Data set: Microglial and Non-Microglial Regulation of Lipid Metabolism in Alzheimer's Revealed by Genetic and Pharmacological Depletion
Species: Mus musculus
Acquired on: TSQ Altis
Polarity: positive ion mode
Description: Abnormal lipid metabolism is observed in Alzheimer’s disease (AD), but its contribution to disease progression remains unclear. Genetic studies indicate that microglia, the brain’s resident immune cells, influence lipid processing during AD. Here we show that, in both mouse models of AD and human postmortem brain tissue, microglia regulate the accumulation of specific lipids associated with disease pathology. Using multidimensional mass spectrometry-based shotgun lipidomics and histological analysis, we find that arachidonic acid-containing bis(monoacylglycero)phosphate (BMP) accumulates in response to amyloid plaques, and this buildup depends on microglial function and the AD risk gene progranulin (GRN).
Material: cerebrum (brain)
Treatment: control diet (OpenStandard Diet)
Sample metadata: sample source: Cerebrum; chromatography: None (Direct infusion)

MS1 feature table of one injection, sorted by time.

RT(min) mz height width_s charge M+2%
0.12 865.2 1.7e5 8 - -
0.18 592.7 1.7e5 12 - -
0.18 656.9 1.2e5 11 - -
0.22 934.8 1.8e5 8 - -
0.25 592.0 1.9e5 14 - -
0.25 933.2 1.8e5 16 - -
0.28 534.1 1.9e5 5 - -
0.28 877.0 1.7e5 8 - -
0.28 699.1 1.1e5 7 - -
0.30 920.2 1.9e5 14 - -
0.32 608.5 1.7e5 290 - -
0.35 976.5 2.0e5 22 - -
0.37 610.5 1.7e5 7 - -
0.38 958.3 1.8e5 7 - -
0.40 907.0 1.8e5 14 - -
0.42 639.3 1.9e5 7 - -
0.43 552.0 1.9e5 11 - -
0.43 977.0 1.7e5 10 - -
0.45 921.0 1.8e5 13 - -
0.45 956.5 1.7e5 9 - -
0.45 728.0 1.4e5 10 - -
0.47 825.0 1.9e5 7 - -
0.47 907.4 1.6e5 13 - -
0.55 967.1 1.9e5 16 - -
0.55 639.0 1.8e5 19 - -
0.57 994.2 1.6e5 13 - -
0.58 977.0 1.9e5 4 - -
0.58 921.9 1.8e5 7 - -
0.63 993.5 1.9e5 12 - -
0.65 555.8 1.6e5 10 - -
0.67 557.1 1.8e5 13 - -
0.67 608.1 1.4e5 11 - -
0.68 558.1 1.3e5 5 - -
0.70 950.3 1.9e5 17 - -
0.70 894.2 1.7e5 8 - -
0.72 666.8 1.9e5 12 - -
0.72 979.8 1.9e5 16 - -
0.73 991.1 1.9e5 20 - -
0.73 684.9 1.8e5 8 - -
0.75 586.8 1.8e5 8 - -
0.77 911.0 1.9e5 9 - -
0.77 933.2 1.9e5 11 - -
0.78 642.7 1.8e5 11 - -
0.83 965.1 1.7e5 12 - -
0.83 924.2 1.5e5 5 - -
0.85 879.3 1.9e5 9 - -
0.85 925.2 1.7e5 13 - -
0.87 727.1 1.8e5 10 - -
0.89 954.4 1.7e5 11 - -
0.89 945.2 1.6e5 253 - -
0.89 554.8 1.5e5 11 - -
0.89 591.8 1.2e5 8 - -
0.90 626.1 1.9e5 270 - -
0.90 541.9 1.1e5 7 - -
0.92 610.9 1.9e5 276 - -
0.92 703.0 1.8e5 8 - -
0.95 608.7 1.5e5 255 - -
0.97 996.1 1.7e5 252 - -
0.97 534.4 1.6e5 4 - -
0.97 665.2 1.6e5 249 - -
1.00 690.8 1.9e5 253 - -
1.00 861.2 1.8e5 250 - -
5.02 877.1 2.0e5 252 - -
5.02 619.1 1.5e5 245 - -
5.04 730.2 1.9e5 9 - -
5.04 926.3 1.4e5 251 - -
5.05 966.8 1.7e5 266 - -
5.05 997.4 1.5e5 246 - -
5.05 622.1 1.2e5 256 - -
5.05 642.0 9.6e4 6 - -
5.06 891.9 1.9e5 14 - -
5.06 607.7 1.9e5 10 - -
5.06 621.0 1.7e5 8 - -
5.06 665.8 1.6e5 247 - -
5.06 610.2 1.6e5 253 - -
5.10 955.1 1.7e5 267 - -
5.10 867.0 1.6e5 6 - -
5.10 866.2 1.3e5 6 - -
5.12 876.1 1.4e5 9 - -
5.13 638.9 1.9e5 255 - -
5.13 937.2 1.8e5 11 - -
5.13 909.4 1.8e5 272 - -
5.13 947.9 1.6e5 7 - -
5.14 984.3 1.8e5 8 - -
5.14 685.7 1.7e5 6 - -
5.16 894.8 1.9e5 4 - -
5.16 982.9 1.9e5 9 - -
5.16 997.3 1.8e5 7 - -
5.16 933.2 1.8e5 10 - -
5.17 919.1 1.9e5 10 - -
5.17 924.3 1.8e5 17 - -
5.17 609.7 1.7e5 18 - -
5.17 923.2 1.6e5 10 - -
5.18 605.8 1.6e5 7 - -
5.20 879.4 1.7e5 252 - -
5.20 886.3 1.6e5 9 - -
5.21 987.2 1.7e5 6 - -
5.21 904.3 1.7e5 12 - -
5.21 655.9 1.6e5 26 - -
5.22 956.5 1.9e5 6 - -
5.24 865.1 1.9e5 15 - -
5.24 727.9 1.8e5 14 - -
5.24 906.0 1.8e5 14 - -
5.24 671.8 1.7e5 12 - -
5.24 648.7 1.6e5 7 - -
5.25 907.2 1.7e5 22 - -
5.26 888.2 1.8e5 6 - -
5.26 963.0 1.6e5 9 - -
5.26 960.9 1.5e5 6 - -
5.26 702.1 1.4e5 5 - -
5.28 884.3 1.6e5 7 - -
5.29 953.8 1.9e5 15 - -
5.29 650.0 1.8e5 6 - -
5.29 990.0 1.7e5 28 - -
5.30 957.6 1.7e5 11 - -
5.30 977.0 1.5e5 8 - -
5.33 945.2 1.8e5 18 - -
5.34 991.5 1.8e5 17 - -
5.34 727.1 1.3e5 14 - -
5.34 608.0 1.3e5 10 - -
5.36 728.2 1.9e5 15 - -
5.36 895.8 1.8e5 17 - -
5.37 931.4 1.8e5 7 - -
5.37 690.3 1.4e5 7 - -
5.37 610.2 1.3e5 16 - -
5.38 982.9 1.9e5 5 - -
5.40 965.7 1.8e5 23 - -
5.40 691.1 1.8e5 5 - -
5.40 639.7 1.7e5 7 - -
5.40 872.0 1.4e5 3 - -
5.41 962.6 2.0e5 38 - -
5.41 892.2 1.9e5 18 - -
5.41 983.9 1.9e5 9 - -
5.41 657.9 1.5e5 8 - -
5.42 960.2 2.0e5 21 - -
5.42 947.9 1.9e5 24 - -
5.42 935.2 1.7e5 10 - -
5.42 729.0 1.6e5 9 - -
5.44 677.1 1.8e5 13 - -
5.44 981.2 1.5e5 11 - -
5.45 867.2 1.5e5 7 - -
5.45 620.0 1.3e5 6 - -
5.48 713.0 1.8e5 23 - -
5.48 636.8 1.7e5 14 - -
5.50 861.3 1.7e5 6 - -
5.50 699.0 1.4e5 6 - -
5.52 908.0 1.6e5 8 - -
5.52 936.2 1.1e5 10 - -
5.56 678.6 2.0e5 17 - -
5.56 656.9 1.7e5 16 - -
5.56 607.9 1.3e5 10 - -
5.58 644.4 1.9e5 26 - -
5.60 666.5 1.5e5 14 - -
5.60 606.6 1.5e5 4 - -
5.61 973.0 1.9e5 14 - -
5.61 640.3 1.6e5 5 - -
5.62 721.1 1.6e5 14 - -
5.64 991.5 1.8e5 8 - -
5.64 986.3 1.6e5 9 - -
5.65 925.4 1.9e5 12 - -
5.66 966.7 2.0e5 15 - -
5.66 877.2 1.4e5 7 - -
5.68 862.3 1.9e5 6 - -
5.68 697.9 1.6e5 7 - -
5.69 951.0 1.9e5 10 - -
5.69 941.2 1.9e5 9 - -
5.69 863.2 1.9e5 4 - -
5.70 890.3 1.9e5 10 - -
5.70 921.3 1.8e5 13 - -
5.70 908.3 1.7e5 22 - -
5.72 922.6 1.9e5 33 - -
5.72 648.9 1.9e5 10 - -
5.72 610.0 1.8e5 16 - -
5.73 663.1 1.8e5 9 - -
5.73 987.1 1.8e5 6 - -
5.73 639.8 1.7e5 14 - -
5.73 707.1 1.2e5 6 - -
5.76 611.0 1.8e5 14 - -
5.76 938.4 1.7e5 10 - -
5.77 926.3 1.8e5 7 - -
5.77 862.2 1.7e5 6 - -
5.81 970.1 1.9e5 11 - -
5.81 612.8 1.1e5 14 - -
5.82 712.9 1.6e5 9 - -
5.84 922.1 1.7e5 17 - -
5.84 627.2 1.6e5 6 - -
5.84 685.1 1.2e5 9 - -
5.86 621.8 1.7e5 13 - -
5.86 729.0 1.6e5 7 - -
5.86 608.4 1.5e5 44 - -
5.88 867.0 1.7e5 13 - -
5.88 641.0 1.1e5 12 - -
5.89 950.9 1.8e5 11 - -
5.89 963.0 1.8e5 30 - -
5.91 941.3 1.8e5 16 - -
5.91 994.6 1.8e5 14 - -
5.91 877.9 1.7e5 9 - -
5.91 713.2 1.6e5 7 - -
5.91 652.0 1.3e5 7 - -
5.91 622.3 1.3e5 26 - -
5.92 977.1 1.8e5 19 - -
5.93 891.8 1.8e5 22 - -
5.95 863.2 1.5e5 6 - -
5.95 665.7 1.3e5 6 - -
5.96 625.8 1.3e5 10 - -
5.97 948.0 1.8e5 10 - -
5.99 989.4 1.7e5 11 - -
5.99 638.0 1.7e5 5 - -
5.99 720.2 1.5e5 5 - -
6.01 640.9 1.6e5 11 - -
6.01 642.1 1.2e5 4 - -
6.03 998.3 1.9e5 8 - -
6.04 619.9 1.1e5 10 - -
6.05 988.3 1.8e5 18 - -
6.05 973.1 1.7e5 11 - -
6.05 655.9 1.4e5 10 - -
6.05 649.9 1.1e5 7 - -
6.07 954.2 1.9e5 8 - -
6.07 617.8 1.4e5 9 - -
6.07 607.9 1.1e5 10 - -
6.08 638.1 9.0e4 3 - -
6.09 948.8 1.8e5 16 - -
6.11 920.3 1.7e5 6 - -
6.11 625.9 1.3e5 8 - -
6.12 924.0 1.8e5 10 - -
6.13 726.8 1.8e5 12 - -
6.13 855.2 1.4e5 6 - -
6.15 972.2 1.8e5 10 - -
6.15 980.2 1.8e5 15 - -
6.16 912.4 1.9e5 6 - -
6.16 977.7 1.8e5 11 - -
6.16 933.0 1.7e5 10 - -
6.17 635.8 1.8e5 10 - -
6.17 606.5 1.8e5 27 - -
6.17 880.0 1.7e5 11 - -
6.17 609.9 1.4e5 16 - -
6.19 636.5 1.7e5 16 - -
6.20 627.8 1.7e5 8 - -
6.20 951.2 1.7e5 16 - -
6.20 622.0 1.6e5 22 - -
6.23 974.9 1.9e5 5 - -
6.23 698.2 1.8e5 12 - -
6.23 606.3 1.1e5 8 - -
6.24 949.8 1.7e5 7 - -
6.24 719.1 1.7e5 9 - -
6.25 864.0 1.9e5 12 - -
6.25 667.8 1.9e5 9 - -
6.25 973.5 1.7e5 12 - -
6.28 924.1 1.8e5 5 - -
6.28 608.6 1.3e5 6 - -
6.31 895.2 1.9e5 18 - -
6.31 609.4 1.6e5 6 - -
6.31 655.1 1.4e5 7 - -
6.32 911.0 1.7e5 15 - -
6.33 978.0 1.9e5 30 - -
6.33 636.1 1.8e5 8 - -
6.35 925.5 1.9e5 8 - -
6.36 607.4 1.9e5 25 - -
6.36 626.6 1.9e5 7 - -
6.36 995.5 1.8e5 10 - -
6.36 677.1 1.6e5 6 - -
6.37 859.1 1.8e5 14 - -
6.37 638.1 1.7e5 6 - -
6.40 628.8 1.3e5 4 - -
6.41 619.7 1.9e5 10 - -
6.44 993.3 1.6e5 4 - -
6.45 702.9 1.7e5 9 - -
6.47 920.3 2.0e5 32 - -
6.47 936.4 1.8e5 14 1 -
6.47 979.3 1.6e5 5 - -
6.47 640.5 1.3e5 4 - -
6.48 919.1 1.9e5 28 - -
6.48 881.0 1.9e5 14 - -
6.48 634.9 1.8e5 6 - -
6.49 689.0 1.8e5 22 - -
6.51 980.8 1.8e5 11 - -
6.52 987.5 1.9e5 7 - -
6.52 665.9 1.8e5 6 - -
6.53 865.0 1.9e5 6 - -
6.53 885.2 1.9e5 9 - -
6.55 962.1 1.9e5 24 - -
6.55 624.9 1.9e5 6 - -
6.55 913.1 1.9e5 5 - -
6.56 966.0 1.9e5 17 - -
6.57 908.2 1.9e5 15 - -
6.57 707.2 1.8e5 7 - -
6.57 609.7 1.0e5 5 - -
6.59 640.1 1.8e5 22 - -
6.59 618.9 1.8e5 5 - -
6.60 993.2 1.9e5 8 - -
6.61 961.8 1.9e5 6 - -
6.61 658.7 1.8e5 8 - -
6.63 642.2 1.8e5 15 - -
6.64 626.9 1.7e5 6 - -
6.64 666.9 1.5e5 6 - -
6.65 869.2 1.9e5 3 - -
6.65 719.9 1.5e5 6 - -
6.67 986.3 1.7e5 13 - -
6.68 666.5 1.6e5 46 - -
6.71 985.3 1.8e5 6 - -
6.71 620.1 1.7e5 13 - -
6.73 666.7 1.6e5 10 - -
6.73 635.1 1.6e5 10 - -
6.76 607.8 1.7e5 12 - -
6.77 610.3 1.8e5 17 - -
6.79 875.3 1.9e5 6 - -
6.80 987.3 1.8e5 10 - -
6.81 957.4 1.9e5 5 - -
6.81 917.1 1.9e5 14 - -
6.81 690.2 1.4e5 10 - -
6.83 666.0 1.3e5 10 - -
6.87 892.0 1.6e5 5 - -
6.88 927.2 2.0e5 6 - -
6.88 908.1 1.8e5 5 - -
6.91 992.3 1.7e5 5 - -
6.91 973.1 1.6e5 8 - -
6.93 606.8 1.3e5 6 - -
